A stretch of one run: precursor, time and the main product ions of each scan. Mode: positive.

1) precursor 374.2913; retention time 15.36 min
73.047 31
74.051 41
226.179 47
238.182 499
239.162 51
240.080 36
256.193 201
266.998 46
268.003 146
269.002 201
269.998 374
286.003 37
287.008 32
288.006 51
320.251 166
320.266 73
356.084 47
357.070 36
358.069 999

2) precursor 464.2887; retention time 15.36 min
136.061 295
139.110 15
149.053 11
171.099 9
193.119 37
211.132 105
281.049 9
293.211 31
293.224 37
311.231 9
341.014 13
342.018 30
343.016 44
343.030 21
377.132 10
428.190 15
431.095 75
433.194 15
446.277 63
446.326 19
447.114 34
464.289 999

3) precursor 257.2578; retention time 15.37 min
83.084 14
133.096 50
139.152 21
143.078 34
145.120 60
145.132 19
149.062 20
175.151 24
197.139 14
199.206 33
211.084 52
211.142 129
212.202 427
213.066 15
213.088 17
215.880 15
216.036 15
221.150 40
229.116 19
239.112 44
239.137 24
239.162 66
239.187 95
240.170 16
257.260 999

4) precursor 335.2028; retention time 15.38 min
105.030 56
120.079 832
139.108 199
142.081 201
147.087 99
165.093 349
166.087 795
167.111 70
191.138 113
201.099 77
201.147 77
207.064 481
229.124 41
229.145 457
233.165 124
253.198 130
271.190 69
271.209 224
281.183 228
289.094 323
289.212 568
294.039 47
299.198 999
299.233 94
317.115 145
317.195 578
317.209 327
317.223 457

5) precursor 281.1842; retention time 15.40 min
107.088 15
121.084 18
133.065 48
135.082 45
151.029 30
167.089 34
167.100 23
179.132 19
191.111 67
193.174 26
206.077 30
207.036 34
207.111 20
221.131 121
221.155 18
221.166 42
223.063 77
225.124 58
235.153 40
245.121 41
248.993 19
263.098 17
263.137 54
263.177 334
263.222 19
264.214 27
265.018 102
281.186 999

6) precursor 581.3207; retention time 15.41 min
155.071 108
173.079 42
197.119 82
215.129 999
257.139 53
259.151 326
259.167 87
261.129 41
266.992 41
285.172 83
303.171 44
303.187 201
347.209 262
367.188 61
387.194 87
407.131 51
411.224 58
413.229 116
415.140 45
475.255 217
476.985 41
479.183 55
519.258 101
545.280 44
563.294 473
563.317 120
563.344 184
581.328 53

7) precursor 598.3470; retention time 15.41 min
215.128 671
216.120 43
216.129 65
257.130 47
259.156 211
303.182 155
347.198 36
347.215 228
384.249 58
389.221 77
391.236 39
409.231 119
413.208 60
431.209 61
431.242 61
475.266 128
519.283 89
563.277 93
563.310 999
581.309 47

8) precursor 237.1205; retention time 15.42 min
57.071 45
123.056 53
135.055 34
149.017 32
149.052 87
165.901 39
181.125 31
191.118 999
192.955 33
195.924 102
201.159 38
217.141 198
219.091 103
219.113 39
219.156 247
221.083 142

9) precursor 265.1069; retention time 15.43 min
105.031 40
121.027 92
145.064 43
149.060 999
171.078 31
173.060 90
175.110 103
179.053 132
189.087 41
205.069 150
205.077 209
217.141 150
217.156 93
219.151 142
219.164 62
229.099 36
245.174 66
246.237 75
247.091 99
247.110 89
247.147 141

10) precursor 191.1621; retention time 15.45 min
55.020 36
57.073 77
59.051 410
71.051 77
71.085 32
91.057 90
105.035 105
105.069 69
115.111 303
117.071 30
121.062 64
121.071 96
129.065 32
131.089 222
133.064 808
135.055 44
135.080 222
144.984 34
144.999 34
145.105 381
147.079 46
149.949 46
173.095 999
173.152 74

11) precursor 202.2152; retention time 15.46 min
57.071 42
76.041 65
76.051 15
76.076 17
99.972 13
109.103 21
114.953 48
114.967 18
127.111 81
132.097 19
143.959 109
143.987 32
144.083 12
144.991 12
155.989 29
156.122 21
156.127 13
156.979 95
160.947 42
160.975 86
161.011 13
161.077 17
161.093 19
161.105 17
167.100 69
183.959 18
184.213 14
202.217 999

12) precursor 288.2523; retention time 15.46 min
86.062 12
111.118 18
123.114 15
129.069 19
141.124 16
149.130 12
180.139 18
183.175 377
189.172 39
194.043 19
198.158 14
199.149 19
200.171 31
206.192 14
209.195 29
217.148 15
224.053 15
224.133 15
226.223 25
235.175 21
242.142 21
246.247 50
246.264 29
253.182 64
260.132 38
270.083 22
270.207 102
288.255 999

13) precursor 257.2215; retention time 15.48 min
145.120 35
177.163 44
194.188 99
222.186 238
239.169 52
240.195 999
257.222 419

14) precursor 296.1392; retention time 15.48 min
130.067 32
143.072 10
144.081 75
156.081 13
171.094 39
175.116 14
182.060 168
182.085 16
184.013 19
184.076 18
199.084 20
211.057 10
233.134 19
237.064 16
250.152 15
251.113 14
252.139 14
255.094 115
260.201 17
268.143 11
268.150 13
273.101 10
278.071 12
278.144 10
278.182 36
278.223 10
279.132 29
296.139 999

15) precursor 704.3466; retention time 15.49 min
114.092 108
142.085 395
231.154 32
233.159 78
261.161 999
332.152 31
397.162 37
444.186 199
451.205 73
482.251 74
540.254 65
557.272 487
557.305 86
567.268 33
629.316 117
704.345 357

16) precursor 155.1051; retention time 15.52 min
55.059 42
67.056 99
69.035 30
71.052 36
81.071 77
83.053 19
85.030 117
93.071 45
95.087 306
99.088 57
109.096 52
109.106 151
113.057 15
113.099 15
113.947 61
119.087 112
125.965 32
127.032 24
127.108 32
137.098 290
137.135 75
155.109 999

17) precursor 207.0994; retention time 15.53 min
111.119 38
119.103 33
121.005 53
123.120 44
129.070 41
143.087 36
145.062 32
147.118 57
149.096 32
149.127 48
157.062 67
161.049 62
175.093 40
189.071 36
189.091 957
189.162 160
191.000 76
207.097 999

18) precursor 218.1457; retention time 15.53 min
69.069 109
70.074 118
71.086 38
90.064 47
111.115 196
112.118 634
125.984 92
129.128 165
130.131 212
136.120 164
154.133 276
156.074 113
158.967 69
158.981 46
159.967 46
164.110 35
172.989 95
174.057 36
174.074 54
174.089 78
200.103 39
200.135 999
200.165 173
200.177 103

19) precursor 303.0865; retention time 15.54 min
137.098 34
169.059 48
179.112 25
183.041 188
187.074 71
211.065 43
215.068 679
241.157 43
247.012 23
247.099 250
257.130 24
257.252 29
261.896 24
267.164 24
267.206 36
275.091 81
285.081 25
285.112 68
285.173 53
285.204 22
303.089 999

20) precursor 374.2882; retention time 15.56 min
62.062 48
73.047 55
74.050 32
198.150 136
214.153 39
216.160 357
238.181 175
255.186 32
256.190 46
267.002 33
267.999 82
268.019 30
268.998 162
269.012 89
269.999 401
284.047 62
288.014 48
320.258 211
321.246 30
338.270 189
356.065 48
357.075 32
358.070 999

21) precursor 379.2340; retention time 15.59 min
167.105 44
185.118 33
229.144 999
229.164 35
229.179 37
234.107 52
239.088 61
273.167 30
273.185 73
292.081 67
297.231 76
303.166 34
317.100 35
317.200 87
321.158 70
333.115 118
343.163 79
343.220 45
346.198 43
361.112 98
361.217 356
361.240 102
361.278 102
367.186 38

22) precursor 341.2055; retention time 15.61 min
117.021 74
137.054 84
167.068 59
175.080 57
182.118 999
187.073 125
203.095 61
207.026 103
239.079 66
247.077 81
259.082 83
265.085 60
270.085 141
271.098 169
279.097 57
283.055 58
283.099 58
291.104 365
295.143 78
295.203 280
305.245 70
308.111 100
311.129 101
323.014 123
323.133 292
323.175 82
323.201 62
341.210 221

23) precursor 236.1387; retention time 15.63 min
81.069 7
96.020 10
116.962 9
124.114 7
129.972 15
131.990 20
136.052 76
142.122 118
147.979 16
148.119 14
149.953 10
159.982 44
160.987 28
173.057 8
176.161 21
177.997 29
180.081 12
180.098 8
180.112 17
190.123 16
190.160 8
192.093 14
194.988 6
218.025 12
218.195 6
218.203 20
234.135 6
236.141 999

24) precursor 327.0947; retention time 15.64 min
69.069 35
70.065 49
81.070 68
98.983 112
129.070 38
151.110 41
168.047 76
171.098 77
174.998 111
182.114 90
182.130 45
185.009 45
210.111 194
211.132 97
239.157 84
239.171 78
251.010 40
255.181 67
255.195 67
273.190 166
281.050 98
281.182 84
286.080 99
291.182 93
291.201 314
309.093 999
309.200 154
309.219 110

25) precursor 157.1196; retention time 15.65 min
55.056 35
67.057 38
69.071 136
81.075 52
83.051 43
83.085 53
93.073 79
95.087 51
97.103 132
98.977 180
111.117 123
121.102 294
139.111 999
139.132 41
157.120 990

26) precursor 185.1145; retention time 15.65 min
69.072 49
83.086 148
97.104 36
98.961 75
99.968 129
111.080 125
111.117 33
114.954 225
115.962 139
125.095 68
126.962 43
129.090 63
135.077 41
138.990 35
139.075 214
139.113 43
139.961 47
139.990 138
140.995 135
143.958 999
157.094 35
157.126 85
167.105 41
167.145 77
185.117 337

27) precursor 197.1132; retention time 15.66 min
81.071 178
105.031 415
109.099 143
119.042 172
119.097 115
121.106 261
123.002 458
123.080 117
123.115 219
137.099 400
139.036 155
139.075 124
139.113 258
141.090 287
151.034 999
151.113 145
151.149 162
154.965 360
155.071 557
155.969 503
156.024 296
165.093 169
179.031 141
179.055 563
179.067 437
179.080 810
179.143 704
179.186 141

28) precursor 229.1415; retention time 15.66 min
109.102 42
123.116 87
125.066 30
129.053 97
147.115 139
151.087 59
155.101 42
157.093 50
159.118 25
159.958 34
165.130 61
175.108 80
182.954 73
182.996 27
183.018 45
183.093 116
187.992 61
193.132 37
211.051 39
211.132 844
211.154 40
229.139 999

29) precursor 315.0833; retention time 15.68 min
86.096 120
132.101 281
156.101 142
207.034 58
212.201 999
223.066 168
269.085 43
269.184 39
279.234 40
281.050 71
297.072 56
297.180 74
315.081 92

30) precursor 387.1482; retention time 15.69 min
177.054 196
186.996 259
197.018 236
197.035 177
215.045 170
243.073 262
255.062 168
274.104 331
282.068 318
283.037 283
295.252 181
299.115 437
305.068 331
311.095 260
319.091 207
337.100 193
337.117 401
341.197 311
351.120 355
351.150 251
351.167 473
351.234 394
369.082 242
369.130 308
369.161 526
369.239 748
369.270 162
387.147 999

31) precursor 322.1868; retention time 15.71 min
114.945 74
120.079 233
157.057 121
166.090 288
172.110 111
175.974 92
188.986 448
219.002 114
220.092 69
230.083 88
234.018 313
234.156 124
241.179 72
269.192 114
276.028 77
276.121 77
276.163 115
276.186 189
276.204 115
280.992 97
281.062 97
286.139 127
286.195 117
294.218 119
304.097 135
304.157 999
304.180 87
304.197 276

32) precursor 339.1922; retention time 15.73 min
148.113 119
162.087 86
167.114 58
179.113 139
180.103 734
194.117 476
208.096 400
208.122 97
222.108 243
235.176 69
239.067 104
247.175 71
257.084 60
263.164 85
265.190 453
275.176 999
281.181 264
282.054 102
282.067 88
285.220 108
293.183 471
293.209 146
298.007 104
298.077 170
303.230 300
311.197 79
321.180 782
321.216 74

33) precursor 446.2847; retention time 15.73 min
73.048 41
136.059 68
147.066 69
148.065 32
207.033 36
208.036 34
324.985 36
325.985 61
335.238 196
341.023 343
342.019 999
410.267 93
428.279 135
430.094 242

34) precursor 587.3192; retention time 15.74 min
123.115 28
159.058 18
176.096 58
202.116 36
216.122 344
242.143 28
255.168 17
289.129 120
298.211 25
321.097 20
326.196 115
331.157 26
333.168 33
373.199 570
385.154 100
416.243 37
540.299 34
540.347 25
587.312 999

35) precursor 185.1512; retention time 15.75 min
74.938 36
83.087 34
97.100 40
98.961 72
99.968 159
107.089 41
111.084 74
111.121 40
114.956 169
115.964 145
126.970 43
139.042 33
139.117 50
139.969 51
139.983 45
139.995 37
140.996 85
143.960 999
149.133 263
167.140 161
167.153 123
185.155 275

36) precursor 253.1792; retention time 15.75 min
99.081 173
107.086 240
117.069 250
121.031 191
121.103 255
123.115 64
147.095 70
155.112 216
161.104 220
175.144 230
189.172 318
193.158 322
197.117 569
199.140 82
199.159 163
207.140 999
217.161 852
235.136 532
235.161 89
235.173 399
235.190 577

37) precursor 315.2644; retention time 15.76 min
86.096 84
132.101 59
156.100 43
185.115 33
187.102 35
207.036 39
212.200 999
223.061 138
225.057 49
269.202 90
281.049 57
297.182 80

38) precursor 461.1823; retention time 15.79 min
119.085 69
129.058 71
133.063 999
147.042 184
147.067 65
151.077 46
174.111 139
175.111 71
175.124 105
223.099 48
268.160 96
273.143 80
279.132 45
289.098 61
293.106 110
295.101 64
297.137 252
311.115 47
351.142 170
355.078 84
355.241 50
355.269 474
373.280 158
425.228 66
443.150 82
443.197 90
443.233 56
443.250 131

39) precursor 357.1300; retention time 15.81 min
137.060 114
198.036 77
208.140 120
213.162 84
215.171 117
235.158 89
240.174 89
241.192 76
242.201 180
243.208 91
246.156 84
247.159 79
261.166 129
268.998 324
289.091 155
303.227 95
307.096 218
311.223 78
321.101 93
321.116 269
321.200 85
321.257 298
327.121 147
339.121 163
339.205 82
339.269 999
341.025 74
355.264 166

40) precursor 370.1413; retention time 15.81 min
98.059 66
119.083 28
121.102 66
140.082 67
148.071 30
149.097 173
165.092 86
197.969 55
202.023 56
213.063 279
231.095 72
241.098 91
243.151 31
243.169 31
253.148 31
278.225 90
282.059 96
311.132 46
324.116 70
326.147 35
329.199 35
334.231 48
352.135 280
352.194 73
352.246 116
355.262 37
367.183 37
370.145 999

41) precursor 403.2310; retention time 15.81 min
111.083 113
133.102 31
165.091 121
185.000 146
213.085 196
313.241 48
355.265 481
385.188 370
385.248 317
403.234 999

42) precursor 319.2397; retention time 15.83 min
185.052 50
185.131 50
188.075 43
207.118 38
209.129 99
209.142 30
213.089 30
219.177 31
225.150 47
232.066 87
255.147 33
255.183 58
259.129 42
259.247 76
273.109 147
273.168 78
275.171 35
275.194 35
283.203 92
283.240 44
301.112 36
301.131 41
301.153 127
301.165 54
301.216 222
301.233 67
301.252 36
319.242 999

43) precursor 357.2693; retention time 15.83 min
115.049 134
145.100 101
148.119 78
149.130 79
157.101 101
161.133 82
169.123 84
187.151 66
228.179 73
229.192 171
242.188 89
243.207 75
268.996 675
275.180 134
299.069 112
303.223 281
307.096 254
311.148 114
311.174 85
314.232 57
321.117 144
321.244 87
321.261 144
339.122 89
339.136 178
339.247 59
339.268 999
339.298 59

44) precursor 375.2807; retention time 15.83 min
199.144 55
214.160 47
265.197 30
268.998 46
270.995 106
275.195 62
339.255 78
355.262 46
357.079 72
357.271 999
359.069 252
375.286 278

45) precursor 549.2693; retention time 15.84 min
391.147 38
408.185 137
408.199 36
424.169 45
424.201 42
426.189 470
444.196 341
444.230 40
447.174 58
447.194 171
449.202 46
449.225 52
462.211 999
465.204 44
467.179 35
467.220 121
477.209 116
495.218 41
508.216 43

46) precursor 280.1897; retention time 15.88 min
57.072 5
112.075 6
120.080 64
149.023 156
150.027 154
166.085 125
168.065 121
188.006 6
188.984 22
205.092 8
206.087 15
222.154 6
234.020 22
234.149 99
239.170 28
262.069 6
262.118 6
262.156 10
262.223 8
280.190 999

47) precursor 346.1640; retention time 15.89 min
195.135 104
213.153 90
217.158 62
235.172 326
236.148 75
240.136 58
253.183 70
256.134 414
257.191 131
268.133 520
274.184 70
275.199 285
275.211 162
282.139 83
282.150 96
286.138 222
286.153 141
292.195 86
293.210 204
296.066 80
300.152 80
305.061 162
305.082 77
310.143 171
311.215 66
328.132 68
328.175 150
346.167 999

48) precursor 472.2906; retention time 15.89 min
102.089 8
123.117 13
123.124 8
133.058 21
159.066 18
201.108 10
216.125 176
218.147 26
258.171 269
284.183 22
472.293 999

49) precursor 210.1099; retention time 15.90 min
136.115 219
140.044 42
146.089 43
146.101 89
164.108 354
169.027 41
182.115 999
182.130 132
192.105 264

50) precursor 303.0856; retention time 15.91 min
60.056 270
151.038 999
163.152 43
180.179 45
181.161 45
199.149 47
207.110 48
226.183 95
227.129 51
243.102 91
249.183 119
257.073 54
257.111 107
257.123 47
257.133 114
257.159 94
257.246 74
259.181 81
267.186 82
267.203 68
273.228 83
282.149 56
285.051 113
285.113 226
285.166 57
285.191 127
285.215 142
285.232 57

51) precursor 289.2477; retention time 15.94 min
89.056 33
122.970 33
180.176 62
188.065 46
195.028 66
204.029 88
205.093 85
208.167 81
226.180 999
244.150 93
244.191 120
244.209 72
248.009 59
248.035 35
271.203 151
271.253 49
282.149 63

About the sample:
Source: Aspergillus sydowii
Mass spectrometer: TripleTOF 5600
Study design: Aspergillus sydowii was grown at optimal (1 M) and saturated (5.13 M) NaCl to study the metabolome under hypersaline stress. Culture supernatants were compared with their matching salt media controls without the fungus.
Preparation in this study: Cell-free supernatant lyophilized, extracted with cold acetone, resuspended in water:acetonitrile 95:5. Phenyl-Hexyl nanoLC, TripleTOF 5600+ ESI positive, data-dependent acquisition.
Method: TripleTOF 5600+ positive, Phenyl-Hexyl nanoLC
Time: 4 days
Material: culture supernatant
Treatment: 5.13 M NaCl
Strain: EXF-12860
Data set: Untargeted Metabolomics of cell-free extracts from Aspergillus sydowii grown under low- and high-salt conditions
